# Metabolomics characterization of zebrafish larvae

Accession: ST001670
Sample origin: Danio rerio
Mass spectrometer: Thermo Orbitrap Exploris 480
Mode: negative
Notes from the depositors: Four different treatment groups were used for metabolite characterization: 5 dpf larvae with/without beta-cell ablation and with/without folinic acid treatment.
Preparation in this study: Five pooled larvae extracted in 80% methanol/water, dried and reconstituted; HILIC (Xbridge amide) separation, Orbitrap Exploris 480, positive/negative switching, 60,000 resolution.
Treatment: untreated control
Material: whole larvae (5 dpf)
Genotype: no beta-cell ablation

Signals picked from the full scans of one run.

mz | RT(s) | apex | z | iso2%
279.057 | 220 | 6.2e4 | - | -
372.304 | 220 | 6.3e5 | - | -
558.312 | 220 | 5.5e5 | 1 | -
254.015 | 220 | 2.8e5 | - | -
525.281 | 220 | 2.2e5 | - | -
822.578 | 220 | 2.1e5 | - | -
861.503 | 220 | 1.6e5 | 1 | 40
256.013 | 220 | 1.2e5 | - | -
782.476 | 220 | 1.2e5 | 1 | -
271.004 | 220 | 1.2e5 | - | -
144.923 | 220 | 8.4e4 | - | -
174.982 | 220 | 7.3e4 | - | -
465.318 | 220 | 6.5e4 | - | -
570.334 | 220 | 6.1e4 | - | -
584.349 | 221 | 5.7e5 | 1 | 29
269.007 | 221 | 3.3e5 | - | -
134.865 | 221 | 1.4e5 | - | -
591.378 | 221 | 1.0e5 | - | -
176.859 | 221 | 8.8e4 | - | -
132.946 | 221 | 7.3e4 | - | -
208.935 | 222 | 2.4e5 | - | -
254.045 | 222 | 1.1e5 | - | -
187.013 | 222 | 6.5e4 | - | -
250.996 | 222 | 6.5e4 | - | -
85.030 | 223 | 4.6e5 | - | -
464.315 | 223 | 2.6e5 | - | -
555.305 | 223 | 2.2e5 | - | -
293.055 | 223 | 2.1e5 | - | -
223.001 | 223 | 2.1e5 | - | -
185.004 | 223 | 1.9e5 | - | -
194.906 | 223 | 1.7e5 | - | -
234.063 | 223 | 1.5e5 | - | -
450.299 | 223 | 1.1e5 | - | -
210.932 | 223 | 9.9e4 | - | -
96.922 | 223 | 8.5e4 | - | -
542.302 | 223 | 8.1e4 | - | -
577.290 | 223 | 7.8e4 | - | -
302.066 | 223 | 6.4e4 | - | -
183.007 | 225 | 4.3e5 | - | -
565.362 | 225 | 2.8e5 | - | -
363.105 | 225 | 1.9e5 | - | -
277.060 | 225 | 1.4e5 | - | -
269.140 | 225 | 1.1e5 | - | -
177.860 | 225 | 9.7e4 | - | -
174.861 | 225 | 9.3e4 | - | -
582.377 | 225 | 8.1e4 | - | -
524.278 | 225 | 6.8e5 | - | -
554.302 | 225 | 6.1e5 | - | -
437.287 | 225 | 2.7e5 | - | -
175.001 | 225 | 1.3e5 | - | -
568.362 | 225 | 9.6e4 | - | -
526.293 | 225 | 7.9e4 | - | -
544.318 | 226 | 4.7e5 | 1 | -
173.004 | 226 | 3.2e5 | - | -
279.004 | 226 | 7.2e4 | - | -
365.102 | 226 | 6.7e4 | - | -
661.055 | 226 | 6.6e4 | - | -
132.868 | 227 | 1.9e5 | - | -
572.349 | 227 | 9.4e4 | 1 | 51
614.378 | 227 | 6.1e4 | - | -
241.030 | 228 | 2.6e5 | - | -
546.316 | 228 | 2.2e5 | 1 | -
554.345 | 228 | 2.1e5 | 1 | -
540.330 | 228 | 1.7e5 | 1 | -
566.366 | 228 | 8.2e4 | - | -
182.862 | 228 | 6.3e4 | - | -
247.119 | 228 | 5.9e4 | - | -
233.030 | 229 | 4.4e5 | - | -
358.017 | 229 | 2.0e5 | 1 | -
82.972 | 229 | 1.8e5 | - | -
612.380 | 229 | 1.8e5 | - | -
272.026 | 229 | 1.5e5 | - | -
492.346 | 229 | 8.5e4 | 1 | -
588.260 | 229 | 7.1e4 | - | -
211.061 | 229 | 4.0e5 | - | -
158.939 | 229 | 2.8e5 | - | -
190.055 | 229 | 2.1e5 | - | -
528.286 | 229 | 1.9e5 | 1 | -
219.072 | 229 | 1.5e5 | - | -
243.028 | 229 | 1.3e5 | - | -
94.991 | 229 | 1.0e5 | - | -
177.023 | 229 | 9.5e4 | - | -
193.979 | 229 | 8.8e4 | - | -
99.926 | 229 | 7.5e4 | - | -
504.309 | 229 | 7.3e4 | - | -
220.070 | 229 | 6.2e4 | - | -
586.367 | 230 | 1.7e5 | 1 | 40
277.007 | 230 | 1.0e5 | - | -
863.515 | 230 | 6.4e4 | - | -
179.860 | 230 | 5.9e4 | - | -
140.976 | 231 | 1.4e5 | - | -
153.004 | 231 | 6.3e4 | - | -
72.943 | 231 | 1.9e5 | - | -
142.973 | 231 | 1.4e5 | - | -
838.512 | 231 | 1.1e5 | 1 | -
659.057 | 231 | 9.7e4 | - | -
217.028 | 231 | 9.4e4 | - | -
87.973 | 231 | 8.4e4 | - | -
220.971 | 231 | 8.3e4 | - | -
197.973 | 231 | 7.6e4 | - | -
220.098 | 231 | 7.3e4 | - | -
492.310 | 231 | 6.5e4 | - | -
136.863 | 231 | 5.9e4 | - | -
80.975 | 232 | 3.2e5 | - | -
70.946 | 232 | 1.9e5 | - | -
132.954 | 232 | 1.2e5 | - | -
176.028 | 232 | 6.7e4 | - | -
163.040 | 232 | 6.6e4 | - | -
195.976 | 233 | 1.4e5 | - | -
516.286 | 233 | 8.3e4 | - | -
409.986 | 233 | 7.4e4 | - | -
837.507 | 233 | 6.7e4 | 2 | -
506.325 | 233 | 5.9e5 | 1 | -
166.018 | 233 | 2.2e5 | - | -
221.081 | 233 | 1.5e5 | - | -
180.860 | 233 | 1.5e5 | - | -
498.263 | 233 | 1.1e5 | - | -
124.991 | 234 | 4.0e5 | - | -
516.323 | 234 | 2.4e5 | 1 | 34
343.072 | 234 | 1.3e5 | 1 | -
178.859 | 234 | 1.0e5 | - | -
291.018 | 235 | 6.0e4 | - | -
494.325 | 235 | 2.9e5 | 1 | -
286.003 | 235 | 1.6e5 | - | -
241.012 | 235 | 7.9e4 | - | -
178.087 | 235 | 6.9e4 | - | -
640.412 | 235 | 6.4e4 | - | -
332.045 | 236 | 4.7e5 | 1 | -
466.294 | 236 | 2.8e5 | 1 | -
476.278 | 236 | 1.7e5 | - | -
300.040 | 236 | 1.2e5 | - | -
183.056 | 236 | 1.2e5 | - | -
100.934 | 236 | 9.6e4 | - | -
167.035 | 236 | 7.7e4 | - | -
890.520 | 236 | 6.0e4 | - | -
115.004 | 237 | 1.3e5 | - | -
192.067 | 237 | 1.2e5 | - | -
205.035 | 237 | 9.7e4 | - | -
144.923 | 237 | 7.9e4 | - | -
224.999 | 237 | 7.5e4 | - | -
161.046 | 237 | 7.2e4 | - | -
85.029 | 237 | 3.4e5 | - | -
87.020 | 237 | 9.5e4 | - | -
190.039 | 237 | 9.1e4 | - | -
152.002 | 238 | 5.9e5 | - | -
258.055 | 238 | 5.6e5 | 1 | 40
508.341 | 238 | 3.8e5 | 1 | -
137.036 | 238 | 3.6e5 | - | -
356.099 | 238 | 3.1e5 | - | -
441.080 | 238 | 3.1e5 | 1 | 28
199.011 | 238 | 2.2e5 | - | -
257.025 | 238 | 1.7e5 | - | -
169.834 | 238 | 1.5e5 | - | -
112.999 | 238 | 1.4e5 | - | -
328.045 | 238 | 1.2e5 | - | -
314.066 | 238 | 1.1e5 | - | -
183.016 | 238 | 1.1e5 | - | -
237.017 | 238 | 1.1e5 | - | -
251.081 | 238 | 1.0e5 | - | -
173.046 | 238 | 1.0e5 | - | -
182.023 | 238 | 9.9e4 | - | -
71.014 | 238 | 9.7e4 | - | -
329.055 | 238 | 8.5e4 | - | -
215.093 | 238 | 6.5e4 | - | -
309.104 | 238 | 6.1e4 | - | -
193.035 | 238 | 6.0e4 | - | -
502.271 | 238 | 6.0e4 | - | -
302.034 | 238 | 5.9e4 | - | -
538.268 | 238 | 5.8e4 | - | -
186.114 | 239 | 4.2e5 | 1 | -
104.025 | 239 | 3.2e5 | 1 | -
210.044 | 239 | 2.4e5 | - | -
232.048 | 239 | 1.7e5 | - | -
180.067 | 239 | 1.6e5 | - | -
277.096 | 239 | 1.6e5 | 1 | 73
116.024 | 239 | 1.5e5 | - | -
373.078 | 239 | 1.2e5 | - | -
208.061 | 239 | 1.0e5 | - | -
210.077 | 239 | 8.6e4 | - | -
212.067 | 239 | 7.4e4 | - | -
617.273 | 239 | 6.2e4 | - | -
255.028 | 239 | 4.4e5 | - | -
111.020 | 239 | 2.1e5 | - | -
201.077 | 239 | 7.2e4 | - | -
155.866 | 240 | 9.3e4 | - | -
154.026 | 241 | 3.0e5 | - | -
168.037 | 241 | 1.1e5 | - | -
341.051 | 241 | 8.4e4 | - | -
470.130 | 241 | 7.0e4 | - | -
103.015 | 242 | 1.1e5 | - | -
280.036 | 242 | 7.7e4 | - | -
166.103 | 243 | 6.1e5 | - | -
278.090 | 243 | 5.3e5 | - | -
115.040 | 243 | 2.0e5 | - | -
162.023 | 243 | 1.6e5 | - | -
153.869 | 243 | 1.5e5 | - | -
242.123 | 243 | 1.1e5 | - | -
165.099 | 243 | 7.7e4 | - | -
438.299 | 244 | 1.0e5 | - | -
893.545 | 245 | 3.9e5 | 1 | -
